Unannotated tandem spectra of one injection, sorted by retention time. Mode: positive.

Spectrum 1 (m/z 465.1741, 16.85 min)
data <- data.frame(mz = c(331.1484, 369.2009, 377.1223, 387.2026, 409.1085, 433.1564, 434.1926, 447.3991),
  intensity = c(3, 2, 2, 73, 23, 100, 2, 3))

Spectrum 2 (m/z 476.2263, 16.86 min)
data <- data.frame(mz = c(114.0391, 133.0839, 155.0089, 177.1091, 199.1306, 201.1600, 205.1275, 215.1242, 218.1353, 227.1603, 232.1512, 243.1555, 257.1710, 375.1085, 417.2317, 431.1679, 433.2210, 459.2725),
  intensity = c(4, 31, 5, 4, 10, 4, 20, 9, 23, 13, 4, 16, 9, 6, 8, 100, 7, 7))

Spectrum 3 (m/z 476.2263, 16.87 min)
data <- data.frame(mz = c(214.9606, 288.0671, 289.2872, 317.2582, 333.0212, 361.3685, 414.2392, 416.1966, 417.1836, 431.1998, 433.2163, 440.0992, 444.3070, 446.4324, 448.3764, 457.7318, 459.2886, 474.6766),
  intensity = c(1, 1, 2, 1, 2, 2, 1, 3, 2, 100, 2, 2, 3, 2, 2, 9, 31, 2))

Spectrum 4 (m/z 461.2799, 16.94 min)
data <- data.frame(mz = c(325.3496, 329.2220, 341.2771, 374.2710, 379.2061, 401.2194, 402.1280, 403.2124, 411.3864, 417.2839, 420.4367, 425.4218, 429.1845, 433.3804, 442.6956, 443.3959, 444.2953, 452.4286),
  intensity = c(42, 28, 35, 23, 19, 36, 22, 47, 26, 48, 24, 43, 21, 39, 100, 85, 48, 29))

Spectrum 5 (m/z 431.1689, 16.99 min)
data <- data.frame(mz = c(159.0563, 208.9714, 210.9542, 215.1493, 222.9936, 237.1076, 241.1910, 243.0340, 271.1789, 279.1133, 311.1814, 318.8858, 320.9343, 335.1490, 353.3011, 375.1343, 376.1330, 413.1883),
  intensity = c(2, 7, 4, 6, 3, 5, 7, 4, 14, 9, 5, 44, 83, 49, 4, 100, 2, 8))

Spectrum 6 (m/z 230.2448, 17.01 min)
data <- data.frame(mz = c(62.9344, 116.1300, 132.9451, 147.1125, 155.0695, 170.0253, 171.1129, 172.1438, 173.0171, 184.8171, 188.1010, 189.9292, 194.1288, 212.0931, 213.1480),
  intensity = c(4, 9, 7, 5, 9, 2, 11, 11, 3, 5, 11, 4, 7, 100, 65))

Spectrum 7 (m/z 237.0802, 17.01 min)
data <- data.frame(mz = c(105.0321, 116.9665, 117.0683, 134.9767, 152.9870, 195.0332, 223.0604, 227.9222, 237.0765),
  intensity = c(3, 78, 2, 10, 3, 100, 2, 2, 70))

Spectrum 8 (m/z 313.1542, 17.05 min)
data <- data.frame(mz = c(91.1135, 105.0937, 183.1024, 193.1837, 201.1321, 204.9939, 207.0948, 209.0550, 217.0935, 235.0908, 239.1317, 241.1561, 253.1798, 257.1524, 267.1906, 281.3110, 283.3449, 295.0798),
  intensity = c(10, 3, 7, 7, 3, 12, 10, 3, 55, 38, 3, 3, 9, 5, 4, 10, 4, 100))

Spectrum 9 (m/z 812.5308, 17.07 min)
data <- data.frame(mz = c(184.1549, 207.9078, 454.3188, 455.8627, 528.3888, 580.4313, 605.5780, 627.6275, 645.5551, 714.6914, 725.6156, 737.6670, 752.2584, 768.6522, 787.0393, 795.6077, 800.6102, 812.5327),
  intensity = c(3, 71, 6, 3, 5, 4, 81, 100, 4, 55, 78, 4, 4, 4, 3, 6, 6, 25))

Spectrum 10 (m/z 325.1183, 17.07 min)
data <- data.frame(mz = c(91.0531, 105.0321, 105.0682, 107.0477, 205.0979, 219.1133, 221.0928, 222.9733, 223.9745, 233.1609, 234.1005, 247.0716, 247.1088, 264.9829, 265.0021, 265.9848, 325.1176),
  intensity = c(1, 24, 1, 1, 2, 1, 1, 1, 1, 1, 1, 24, 1, 1, 1, 2, 100))

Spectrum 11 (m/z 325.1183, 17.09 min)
data <- data.frame(mz = c(105.0685, 180.9907, 193.1028, 205.0819, 212.0068, 219.0801, 221.0953, 231.1690, 247.0140, 253.1876, 263.8723, 265.1929, 269.1343, 279.2318, 283.3358, 289.3148, 305.1058, 307.1769),
  intensity = c(13, 8, 6, 37, 5, 14, 36, 10, 28, 8, 6, 21, 5, 12, 15, 6, 5, 100))

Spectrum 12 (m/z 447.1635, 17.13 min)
data <- data.frame(mz = c(141.1809, 159.1396, 177.0529, 205.1150, 215.0931, 223.0067, 241.1493, 243.2126, 258.9996, 271.1602, 279.0770, 289.2114, 327.1821, 335.1203, 387.0715, 391.1037, 429.3398, 431.1721),
  intensity = c(1, 3, 3, 1, 13, 12, 5, 1, 22, 14, 23, 2, 3, 86, 2, 100, 4, 2))

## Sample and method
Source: Homo sapiens
MS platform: LTQ Orbitrap Velos
Preparation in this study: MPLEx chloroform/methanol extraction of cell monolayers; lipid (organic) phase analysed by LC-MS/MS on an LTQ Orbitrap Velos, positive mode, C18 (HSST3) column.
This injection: treatment: pandemic H1N1 influenza virus (Cal04); material: cultured lung cells, lipid extract; time: 48 h; strain: Calu-3; extract: MPLEx chloroform/methanol, organic phase (lipids); method: lipidomics LC-MS/MS, positive mode, C18 column, LTQ Orbitrap Velos
Title: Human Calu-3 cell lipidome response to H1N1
